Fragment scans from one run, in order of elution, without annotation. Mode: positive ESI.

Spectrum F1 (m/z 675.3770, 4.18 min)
99.044 (15)
112.047 (15)
120.080 (15)
131.070 (20)
133.084 (58)
136.074 (17)
155.071 (15)
156.076 (22)
159.090 (24)
163.035 (16)
166.086 (15)
173.088 (14)
177.112 (22)
187.105 (22)
197.128 (14)
201.122 (16)
202.117 (15)
213.126 (22)
215.137 (32)
227.107 (13)
229.122 (15)
229.151 (18)
230.110 (17)
235.111 (13)
244.130 (24)
256.090 (13)
270.111 (15)
285.156 (14)
287.149 (16)
305.157 (14)
316.131 (13)
326.130 (13)
334.170 (14)
340.180 (15)
433.184 (15)
673.337 (100)

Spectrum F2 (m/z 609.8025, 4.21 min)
116.069 (8)
127.084 (6)
128.070 (10)
129.072 (6)
129.099 (6)
142.085 (8)
147.113 (6)
156.101 (6)
169.096 (7)
169.132 (10)
173.057 (7)
183.112 (6)
187.107 (100)
188.108 (8)
197.126 (13)
213.121 (23)
215.102 (30)
229.113 (7)
242.147 (14)
244.127 (6)
246.181 (9)
255.209 (8)
272.122 (9)
296.193 (15)
330.126 (22)
373.187 (7)
377.216 (11)
378.225 (6)
387.149 (6)
414.196 (6)
505.280 (7)
545.231 (7)
592.380 (86)
593.385 (24)
594.386 (7)
607.246 (6)

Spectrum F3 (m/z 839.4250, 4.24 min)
129.101 (59)
136.074 (39)
138.053 (27)
145.026 (32)
159.074 (31)
166.059 (28)
168.064 (27)
199.180 (42)
200.183 (28)
204.086 (28)
207.094 (35)
213.121 (26)
221.091 (39)
227.173 (100)
240.133 (48)
243.119 (27)
258.143 (59)
277.148 (36)
292.128 (55)
334.178 (55)
340.256 (47)
405.214 (38)
419.237 (36)
421.205 (64)
422.206 (39)
447.257 (43)
456.202 (28)
475.184 (38)
475.244 (28)
499.221 (34)
509.140 (26)
518.295 (35)
534.297 (87)
631.379 (30)
837.462 (38)
839.425 (94)

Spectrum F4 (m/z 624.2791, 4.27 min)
234.123 (6)
393.970 (5)
455.984 (4)
475.991 (5)
477.989 (7)
540.004 (15)
558.014 (5)
622.027 (100)

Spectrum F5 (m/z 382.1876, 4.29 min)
95.052 (28)
110.071 (32)
120.080 (100)
122.097 (44)
129.101 (28)
130.064 (31)
132.075 (37)
155.071 (34)
156.078 (54)
160.064 (34)
160.095 (30)
163.038 (70)
163.073 (35)
166.085 (43)
167.083 (30)
186.090 (29)
187.104 (35)
191.068 (36)
193.095 (37)
195.113 (37)
201.128 (28)
207.109 (35)
216.076 (37)
221.087 (29)
233.173 (39)
258.098 (30)
259.084 (28)
275.101 (28)
303.049 (90)
304.053 (42)
311.102 (46)
337.116 (34)
375.188 (31)
379.677 (35)
380.245 (36)
382.184 (94)

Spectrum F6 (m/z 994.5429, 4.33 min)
126.054 (4)
195.114 (5)
227.175 (4)
274.089 (6)
574.273 (5)
671.323 (14)
672.332 (8)
768.376 (100)
769.380 (48)
770.379 (11)
994.545 (14)

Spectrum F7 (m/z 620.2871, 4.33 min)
120.080 (36)
125.990 (8)
167.999 (9)
175.115 (13)
177.103 (10)
186.095 (7)
187.144 (65)
188.147 (9)
205.094 (8)
215.138 (24)
230.130 (12)
231.111 (15)
248.138 (11)
259.105 (8)
285.122 (7)
289.944 (11)
290.925 (8)
291.936 (7)
311.950 (8)
329.957 (7)
331.955 (12)
351.955 (10)
373.152 (13)
391.972 (9)
393.970 (26)
395.965 (10)
413.978 (15)
415.974 (14)
455.988 (12)
457.982 (7)
475.991 (22)
477.989 (42)
540.004 (100)
541.008 (10)
558.016 (38)
601.327 (10)

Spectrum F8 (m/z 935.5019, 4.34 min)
113.927 (2)
120.081 (3)
129.057 (2)
133.084 (5)
138.056 (2)
156.079 (2)
158.046 (3)
163.038 (2)
169.132 (3)
185.168 (2)
186.080 (3)
200.134 (3)
203.101 (2)
204.083 (2)
229.152 (2)
237.040 (2)
244.128 (2)
245.115 (3)
272.158 (3)
287.142 (2)
313.065 (2)
326.174 (2)
328.187 (3)
344.141 (2)
419.204 (2)
461.223 (2)
530.001 (2)
571.250 (2)
640.193 (2)
690.281 (2)
695.328 (2)
798.343 (2)
903.856 (2)
932.478 (2)
933.023 (2)
935.501 (100)

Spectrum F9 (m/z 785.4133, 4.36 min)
120.079 (1)
131.075 (1)
133.086 (1)
213.121 (1)
215.138 (1)
226.117 (1)
244.131 (1)
306.161 (1)
322.131 (1)
327.143 (1)
764.434 (1)
785.414 (100)

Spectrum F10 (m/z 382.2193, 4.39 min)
99.043 (59)
110.072 (40)
111.043 (100)
120.081 (49)
133.085 (82)
135.047 (44)
136.075 (38)
145.032 (41)
155.070 (40)
166.093 (40)
177.109 (50)
182.041 (31)
187.110 (42)
189.042 (45)
189.106 (38)
201.146 (37)
202.085 (42)
203.082 (31)
207.056 (70)
218.100 (47)
219.112 (33)
233.067 (70)
233.168 (33)
250.106 (41)
251.084 (40)
262.123 (46)
277.092 (36)
283.094 (30)
303.053 (58)
304.157 (29)
305.157 (59)
321.118 (43)
321.171 (37)
338.995 (29)
359.184 (41)
367.166 (43)

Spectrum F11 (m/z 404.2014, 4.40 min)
110.070 (59)
120.081 (50)
122.070 (28)
124.112 (26)
147.093 (30)
160.075 (25)
163.031 (27)
171.143 (25)
176.078 (25)
202.088 (26)
205.101 (24)
212.104 (26)
217.134 (24)
219.149 (25)
223.154 (30)
233.064 (29)
243.138 (26)
247.110 (30)
259.110 (24)
261.161 (26)
266.161 (37)
268.169 (23)
271.140 (25)
304.162 (25)
306.154 (25)
317.216 (29)
326.052 (27)
326.110 (31)
335.146 (26)
347.169 (24)
375.205 (35)
391.198 (37)
400.215 (23)
401.186 (24)
402.196 (34)
404.201 (100)

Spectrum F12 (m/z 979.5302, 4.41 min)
127.042 (2)
133.086 (2)
134.089 (2)
137.061 (1)
145.029 (1)
163.038 (2)
168.065 (2)
177.056 (2)
178.112 (2)
179.122 (1)
184.107 (1)
204.090 (2)
205.115 (1)
213.122 (1)
226.118 (1)
268.125 (2)
274.089 (1)
274.143 (1)
287.153 (3)
288.148 (3)
291.144 (1)
292.102 (2)
302.130 (1)
314.140 (1)
326.185 (1)
333.195 (1)
345.147 (1)
417.219 (1)
474.227 (1)
517.230 (1)
519.239 (1)
639.322 (1)
665.293 (1)
683.759 (1)
977.452 (1)
979.529 (100)

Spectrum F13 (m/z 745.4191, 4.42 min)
118.067 (3)
120.080 (3)
121.082 (3)
139.054 (3)
142.086 (3)
147.065 (3)
159.093 (3)
177.057 (5)
187.108 (4)
195.074 (3)
201.123 (3)
213.155 (4)
215.140 (5)
220.094 (3)
223.148 (3)
226.119 (3)
227.107 (3)
229.118 (3)
229.155 (3)
241.081 (3)
244.096 (4)
273.123 (3)
284.122 (4)
338.098 (3)
348.162 (4)
395.116 (3)
403.229 (3)
413.183 (4)
422.201 (3)
438.170 (3)
515.258 (3)
602.270 (3)
742.395 (7)
743.276 (3)
743.397 (4)
745.419 (100)

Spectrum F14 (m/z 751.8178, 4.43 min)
110.070 (15)
120.080 (18)
129.105 (8)
136.076 (14)
148.058 (11)
163.039 (10)
169.132 (7)
173.125 (7)
186.091 (8)
187.072 (8)
187.143 (100)
188.146 (11)
201.124 (9)
203.101 (7)
215.139 (72)
216.139 (12)
217.137 (8)
229.156 (7)
231.113 (22)
234.137 (7)
244.127 (9)
245.113 (51)
246.117 (10)
248.137 (11)
262.114 (11)
263.138 (8)
276.132 (9)
316.187 (22)
373.150 (22)
390.177 (14)
492.225 (11)
493.230 (8)
585.225 (14)
635.746 (9)
636.249 (8)
734.304 (9)

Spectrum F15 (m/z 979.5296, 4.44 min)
120.078 (1)
133.085 (2)
138.054 (2)
159.110 (1)
163.040 (2)
177.053 (3)
177.109 (2)
186.080 (1)
201.086 (1)
203.097 (2)
204.089 (3)
210.814 (1)
215.049 (1)
215.140 (2)
225.124 (1)
229.165 (1)
242.108 (1)
244.127 (2)
244.163 (2)
255.183 (2)
287.146 (2)
288.148 (1)
292.113 (2)
299.094 (2)
331.170 (2)
334.145 (1)
355.121 (1)
369.123 (1)
415.145 (1)
519.289 (1)
566.240 (2)
624.830 (1)
708.274 (2)
893.121 (1)
949.552 (1)
979.532 (100)

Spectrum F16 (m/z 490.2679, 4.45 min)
116.070 (19)
120.082 (50)
126.091 (22)
129.101 (28)
130.086 (22)
133.085 (21)
136.077 (32)
137.058 (24)
144.083 (18)
149.074 (20)
157.097 (27)
163.037 (27)
171.077 (24)
171.108 (19)
173.091 (19)
183.119 (24)
187.148 (26)
189.054 (100)
199.180 (27)
201.119 (23)
217.105 (23)
227.105 (30)
235.109 (27)
238.115 (21)
243.133 (34)
263.139 (23)
270.183 (21)
275.115 (21)
277.096 (18)
299.091 (21)
300.160 (19)
305.159 (23)
349.183 (34)
362.194 (19)
393.207 (42)
477.227 (21)

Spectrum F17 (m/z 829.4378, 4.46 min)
133.084 (1)
163.037 (1)
175.095 (1)
177.116 (1)
183.146 (1)
187.105 (1)
227.100 (1)
231.097 (1)
242.153 (1)
245.115 (1)
274.104 (1)
345.180 (1)
464.263 (1)
528.267 (1)
829.439 (100)

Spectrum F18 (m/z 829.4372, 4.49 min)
120.080 (1)
129.105 (1)
133.085 (1)
155.069 (1)
163.040 (2)
169.135 (1)
172.115 (2)
175.114 (1)
185.096 (1)
187.108 (2)
189.086 (1)
192.099 (1)
199.096 (1)
201.125 (1)
215.136 (1)
222.084 (1)
227.105 (2)
233.122 (1)
244.126 (2)
245.110 (1)
257.132 (1)
274.093 (2)
284.158 (1)
285.138 (1)
337.111 (1)
339.193 (1)
374.210 (1)
430.226 (1)
518.255 (1)
523.285 (1)
526.227 (1)
628.290 (1)
684.333 (1)
719.391 (1)
721.856 (1)
829.437 (100)

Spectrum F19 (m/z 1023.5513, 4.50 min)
115.085 (1)
121.029 (1)
126.055 (1)
133.086 (2)
136.077 (1)
138.054 (2)
163.037 (1)
167.035 (1)
168.064 (1)
178.112 (1)
186.076 (1)
189.049 (1)
189.121 (1)
204.083 (2)
243.124 (2)
244.131 (1)
244.187 (1)
274.088 (1)
287.152 (1)
301.117 (1)
331.175 (1)
366.139 (1)
381.175 (1)
413.274 (1)
424.146 (1)
464.255 (1)
512.213 (1)
577.864 (1)
630.309 (1)
640.311 (1)
676.705 (1)
879.017 (1)
1002.575 (1)
1015.406 (1)
1019.965 (1)
1023.552 (100)

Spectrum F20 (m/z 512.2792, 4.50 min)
110.070 (27)
111.041 (37)
133.087 (42)
141.066 (25)
146.093 (26)
155.073 (27)
156.074 (31)
157.089 (32)
173.077 (42)
177.109 (26)
178.083 (25)
185.125 (32)
187.106 (28)
197.077 (43)
197.128 (33)
199.096 (34)
215.139 (49)
217.106 (54)
241.093 (57)
243.123 (41)
255.111 (66)
261.128 (100)
283.106 (100)
284.112 (35)
287.143 (32)
301.117 (66)
305.154 (77)
333.133 (50)
349.182 (78)
371.167 (27)
379.133 (27)
393.208 (69)
417.205 (25)
437.229 (51)
481.260 (28)
482.265 (27)

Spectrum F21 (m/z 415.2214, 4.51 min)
99.044 (79)
99.092 (49)
110.070 (48)
112.111 (51)
120.080 (66)
126.126 (46)
130.063 (70)
132.089 (44)
133.088 (80)
138.051 (51)
142.093 (47)
143.116 (44)
144.081 (45)
159.091 (44)
170.061 (46)
197.083 (43)
215.072 (46)
215.103 (43)
229.154 (47)
230.112 (48)
240.138 (51)
246.132 (42)
271.073 (58)
283.102 (52)
301.147 (100)
303.132 (41)
305.160 (44)
331.173 (59)
348.160 (68)
349.134 (42)
349.183 (88)
354.115 (42)
375.195 (59)
391.189 (56)
392.195 (47)
393.207 (69)

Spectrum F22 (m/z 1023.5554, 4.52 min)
97.027 (1)
116.069 (1)
138.058 (2)
168.064 (1)
173.088 (2)
177.111 (2)
178.116 (2)
186.078 (2)
201.121 (1)
203.142 (1)
204.089 (2)
208.127 (1)
229.153 (1)
230.114 (2)
240.100 (2)
244.129 (2)
245.141 (2)
283.111 (1)
325.103 (2)
331.175 (2)
342.191 (2)
360.195 (1)
371.222 (1)
372.215 (2)
375.209 (1)
394.223 (1)
405.181 (2)
476.671 (1)
496.360 (1)
644.325 (2)
775.362 (1)
883.410 (1)
941.403 (1)
1005.321 (1)
1021.379 (1)
1023.555 (100)

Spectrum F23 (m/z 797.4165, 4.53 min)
120.079 (5)
133.062 (4)
204.089 (4)
211.144 (5)
213.086 (11)
215.136 (5)
219.147 (6)
230.113 (100)
231.116 (10)
244.126 (4)
329.179 (10)
362.172 (6)
482.198 (4)
711.380 (5)

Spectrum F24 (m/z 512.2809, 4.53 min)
111.042 (28)
120.079 (39)
129.100 (39)
133.085 (56)
136.075 (28)
137.059 (30)
141.099 (27)
150.065 (25)
150.091 (27)
155.075 (33)
199.091 (32)
217.108 (25)
229.126 (27)
241.095 (53)
242.101 (30)
243.122 (26)
255.112 (45)
261.129 (58)
271.125 (26)
283.106 (100)
301.121 (46)
302.118 (59)
303.117 (32)
305.159 (45)
325.097 (27)
332.172 (29)
349.179 (43)
350.187 (25)
372.142 (25)
393.207 (68)
433.203 (29)
434.162 (25)
437.239 (58)
496.141 (32)
496.187 (28)
510.190 (26)

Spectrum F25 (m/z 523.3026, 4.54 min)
110.073 (10)
111.043 (24)
113.060 (11)
116.071 (13)
133.086 (57)
136.074 (8)
137.060 (19)
151.097 (9)
155.071 (19)
156.074 (9)
177.111 (30)
182.080 (20)
183.147 (9)
195.123 (17)
199.097 (16)
199.180 (100)
200.183 (21)
201.118 (13)
218.120 (9)
225.062 (8)
227.175 (75)
228.179 (22)
233.166 (10)
243.124 (16)
277.095 (10)
287.146 (16)
295.163 (22)
296.166 (8)
331.175 (8)
340.255 (9)
347.161 (11)
437.235 (8)
498.751 (11)
520.266 (24)
520.766 (33)
521.266 (17)

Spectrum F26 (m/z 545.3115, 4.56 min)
111.045 (10)
133.086 (29)
155.070 (12)
161.129 (8)
177.111 (15)
195.122 (7)
199.100 (9)
201.123 (8)
213.122 (7)
217.105 (6)
233.071 (6)
243.121 (7)
261.130 (11)
277.093 (10)
287.150 (5)
300.152 (8)
305.155 (6)
314.111 (8)
321.128 (6)
326.148 (7)
327.202 (6)
330.156 (6)
349.183 (11)
393.208 (17)
419.232 (8)
437.233 (10)
481.262 (7)
498.250 (7)
503.241 (6)
520.258 (8)
520.765 (11)
535.757 (8)
542.276 (100)
542.777 (95)
543.280 (20)
543.780 (16)

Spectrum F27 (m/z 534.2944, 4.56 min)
110.071 (27)
111.044 (43)
113.058 (18)
133.086 (100)
137.059 (22)
149.093 (14)
155.068 (14)
162.115 (15)
173.077 (16)
177.110 (21)
199.096 (17)
199.184 (13)
201.121 (14)
217.105 (33)
229.150 (13)
230.113 (16)
243.122 (14)
261.131 (35)
262.136 (14)
265.163 (15)
305.156 (54)
306.169 (14)
327.139 (14)
349.182 (51)
375.195 (21)
393.211 (67)
394.209 (17)
414.337 (17)
417.204 (13)
429.205 (14)
437.236 (30)
503.246 (13)
521.256 (14)
525.282 (16)
527.763 (30)
528.263 (22)

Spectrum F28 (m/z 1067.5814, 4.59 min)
81.996 (1)
107.068 (1)
111.047 (1)
131.075 (1)
133.085 (3)
134.091 (1)
138.053 (2)
163.039 (1)
163.060 (1)
173.126 (1)
177.110 (1)
204.088 (2)
213.123 (3)
221.146 (1)
243.125 (1)
244.124 (1)
275.086 (1)
287.145 (1)
292.101 (1)
306.141 (2)
332.183 (1)
375.203 (1)
376.202 (1)
395.130 (1)
459.134 (1)
507.283 (1)
571.949 (1)
582.301 (1)
605.298 (1)
678.410 (1)
756.028 (1)
769.291 (1)
774.769 (1)
861.453 (1)
1046.640 (1)
1067.582 (100)

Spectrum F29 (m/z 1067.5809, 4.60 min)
116.067 (2)
126.058 (1)
133.086 (3)
155.073 (2)
163.039 (3)
165.215 (1)
177.115 (2)
199.097 (2)
204.086 (4)
210.081 (1)
213.123 (3)
229.152 (2)
244.127 (3)
245.114 (2)
247.148 (2)
273.215 (2)
274.094 (3)
287.146 (2)
306.144 (1)
308.119 (1)
332.182 (2)
366.139 (3)
375.202 (1)
384.237 (1)
417.058 (1)
466.188 (1)
475.290 (1)
488.285 (1)
522.192 (1)
564.280 (1)
610.398 (1)
650.208 (2)
682.293 (2)
789.511 (1)
1064.541 (2)
1067.580 (100)

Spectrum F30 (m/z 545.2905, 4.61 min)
99.044 (17)
110.069 (21)
111.044 (38)
113.059 (21)
131.071 (16)
133.085 (84)
151.096 (14)
155.069 (33)
173.079 (15)
177.110 (26)
195.121 (20)
197.128 (15)
199.096 (35)
200.096 (19)
217.103 (14)
226.116 (13)
229.153 (14)
243.121 (34)
244.124 (13)
261.129 (20)
283.171 (13)
287.147 (28)
331.176 (15)
349.176 (17)
375.198 (14)
393.209 (24)
437.236 (16)
457.198 (26)
481.261 (18)
521.269 (14)
535.758 (30)
536.263 (20)
542.276 (62)
542.780 (100)
543.275 (26)
543.783 (18)

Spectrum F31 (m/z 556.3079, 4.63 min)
99.044 (21)
111.044 (54)
120.082 (31)
133.086 (100)
136.074 (20)
155.070 (31)
156.075 (23)
173.077 (41)
175.095 (20)
177.112 (40)
187.106 (21)
199.095 (26)
201.121 (24)
215.139 (47)
217.104 (92)
229.115 (21)
235.105 (23)
243.123 (37)
244.132 (22)
261.132 (68)
262.136 (21)
287.148 (29)
305.157 (45)
306.162 (20)
331.174 (21)
349.182 (81)
350.187 (34)
393.207 (96)
394.215 (23)
437.234 (86)
438.235 (25)
459.222 (22)
479.251 (23)
481.256 (60)
493.258 (22)
503.245 (20)

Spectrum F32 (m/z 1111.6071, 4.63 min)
98.066 (1)
111.042 (2)
132.073 (1)
133.085 (3)
134.087 (1)
138.055 (1)
144.066 (1)
163.059 (1)
167.047 (1)
168.068 (2)
177.112 (1)
178.114 (1)
186.076 (1)
204.084 (1)
244.127 (1)
244.180 (1)
283.172 (1)
287.147 (3)
292.100 (1)
327.194 (1)
331.180 (2)
332.172 (1)
333.185 (1)
375.201 (1)
444.234 (1)
604.228 (1)
655.653 (1)
812.333 (1)
861.313 (1)
923.849 (1)
1090.610 (1)
1092.649 (1)
1107.653 (1)
1108.660 (1)
1109.350 (1)
1111.608 (100)

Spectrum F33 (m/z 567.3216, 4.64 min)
95.049 (7)
111.044 (10)
120.080 (6)
133.085 (31)
134.089 (10)
137.059 (7)
155.069 (10)
156.078 (7)
166.088 (8)
173.078 (8)
177.114 (16)
189.042 (8)
199.095 (8)
217.106 (7)
233.070 (10)
243.119 (11)
251.079 (6)
261.130 (9)
265.131 (7)
287.148 (18)
305.155 (8)
321.123 (6)
331.172 (9)
349.183 (20)
393.211 (18)
419.226 (7)
437.233 (11)
438.239 (6)
457.710 (6)
481.263 (12)
542.278 (16)
542.777 (14)
564.289 (82)
564.792 (100)
565.294 (54)
565.796 (21)

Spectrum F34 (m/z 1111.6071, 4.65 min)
72.016 (1)
133.087 (3)
143.073 (1)
145.052 (1)
149.052 (1)
155.073 (1)
163.041 (1)
173.084 (1)
177.109 (1)
178.119 (1)
199.103 (1)
204.084 (5)
215.142 (1)
243.121 (2)
245.125 (1)
262.113 (1)
274.093 (1)
281.121 (1)
305.139 (1)
326.173 (1)
331.168 (1)
332.175 (2)
338.142 (1)
366.137 (1)
375.207 (1)
376.205 (1)
402.305 (1)
445.728 (1)
490.174 (1)
600.339 (1)
670.233 (1)
1049.624 (1)
1090.542 (1)
1107.653 (2)
1109.513 (1)
1111.607 (100)

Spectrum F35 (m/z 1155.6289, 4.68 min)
133.084 (5)
134.088 (1)
138.052 (1)
146.033 (1)
148.058 (1)
153.055 (1)
155.066 (1)
168.063 (2)
175.093 (1)
177.113 (2)
186.083 (1)
204.086 (2)
215.144 (1)
229.156 (1)
244.125 (1)
244.148 (1)
285.123 (1)
287.149 (1)
288.148 (1)
329.148 (1)
331.173 (1)
354.166 (1)
366.137 (1)
366.207 (1)
369.694 (1)
455.260 (1)
514.280 (1)
591.830 (1)
685.497 (1)
691.360 (1)
1082.956 (1)
1134.666 (1)
1135.637 (1)
1151.691 (1)
1152.677 (1)
1155.630 (100)

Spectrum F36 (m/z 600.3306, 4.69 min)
110.071 (38)
120.078 (19)
133.085 (100)
136.074 (18)
137.058 (29)
143.117 (42)
155.069 (28)
159.091 (61)
163.037 (32)
171.111 (26)
177.110 (34)
201.124 (28)
217.103 (34)
243.121 (24)
255.118 (19)
261.128 (54)
270.118 (26)
287.143 (29)
288.142 (22)
300.148 (27)
304.165 (25)
305.155 (45)
306.164 (19)
331.174 (35)
338.174 (21)
349.180 (40)
393.206 (50)
394.212 (18)
419.218 (21)
437.234 (42)
438.231 (31)
481.260 (85)
491.246 (18)
503.246 (19)
521.255 (28)
525.285 (43)

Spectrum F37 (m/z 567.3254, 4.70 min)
95.047 (11)
99.045 (14)
109.063 (10)
111.043 (33)
113.060 (20)
116.069 (8)
120.078 (12)
131.068 (17)
133.084 (100)
134.088 (10)
137.058 (23)
138.062 (9)
151.094 (13)
155.069 (34)
157.085 (16)
163.041 (10)
175.095 (8)
177.110 (44)
178.115 (8)
181.083 (10)
195.120 (17)
199.095 (30)
200.137 (8)
201.110 (9)
217.098 (9)
229.151 (9)
239.147 (24)
243.123 (22)
287.145 (21)
305.155 (9)
331.174 (10)
349.178 (9)
375.195 (11)
564.282 (29)
564.789 (22)
565.283 (16)

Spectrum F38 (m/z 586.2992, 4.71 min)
111.042 (3)
120.080 (4)
133.085 (15)
137.058 (6)
147.077 (2)
155.068 (5)
173.076 (3)
177.112 (4)
195.120 (3)
199.094 (4)
199.179 (3)
201.124 (3)
215.136 (3)
217.102 (5)
219.119 (3)
229.154 (4)
233.069 (5)
243.120 (6)
261.129 (7)
277.093 (6)
287.145 (6)
305.153 (7)
321.118 (4)
331.175 (3)
349.180 (7)
375.195 (3)
393.206 (12)
394.209 (2)
409.173 (3)
437.233 (11)
438.236 (2)
481.259 (6)
564.283 (9)
564.782 (7)
565.292 (6)
586.299 (100)

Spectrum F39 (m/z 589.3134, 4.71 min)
111.041 (3)
120.083 (2)
133.084 (11)
136.075 (4)
137.058 (3)
155.068 (3)
175.092 (4)
177.111 (6)
195.121 (3)
199.094 (2)
201.119 (2)
215.135 (4)
217.101 (6)
229.151 (5)
233.067 (2)
235.106 (2)
239.147 (3)
243.121 (2)
251.078 (3)
255.210 (3)
261.128 (8)
305.154 (3)
349.180 (6)
393.204 (6)
437.231 (11)
459.213 (2)
481.260 (4)
525.287 (3)
564.289 (3)
565.287 (2)
572.354 (3)
586.298 (25)
586.800 (34)
587.299 (14)
587.801 (7)
589.307 (100)

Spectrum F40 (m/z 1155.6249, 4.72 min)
127.037 (1)
133.084 (4)
134.088 (1)
138.054 (2)
141.086 (1)
161.076 (1)
168.062 (1)
177.050 (1)
177.114 (2)
187.104 (1)
190.024 (1)
204.085 (3)
209.156 (1)
213.118 (2)
214.067 (1)
229.149 (1)
239.142 (1)
244.122 (1)
274.137 (1)
310.196 (1)
331.173 (1)
333.182 (1)
354.025 (1)
420.229 (1)
440.181 (1)
475.167 (1)
542.245 (1)
586.810 (1)
643.696 (1)
704.770 (1)
837.365 (1)
850.026 (1)
1135.626 (1)
1136.645 (1)
1151.676 (2)
1155.624 (100)

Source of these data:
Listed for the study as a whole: Homo sapiens, Rattus norvegicus
Mass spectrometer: maXis
Preparation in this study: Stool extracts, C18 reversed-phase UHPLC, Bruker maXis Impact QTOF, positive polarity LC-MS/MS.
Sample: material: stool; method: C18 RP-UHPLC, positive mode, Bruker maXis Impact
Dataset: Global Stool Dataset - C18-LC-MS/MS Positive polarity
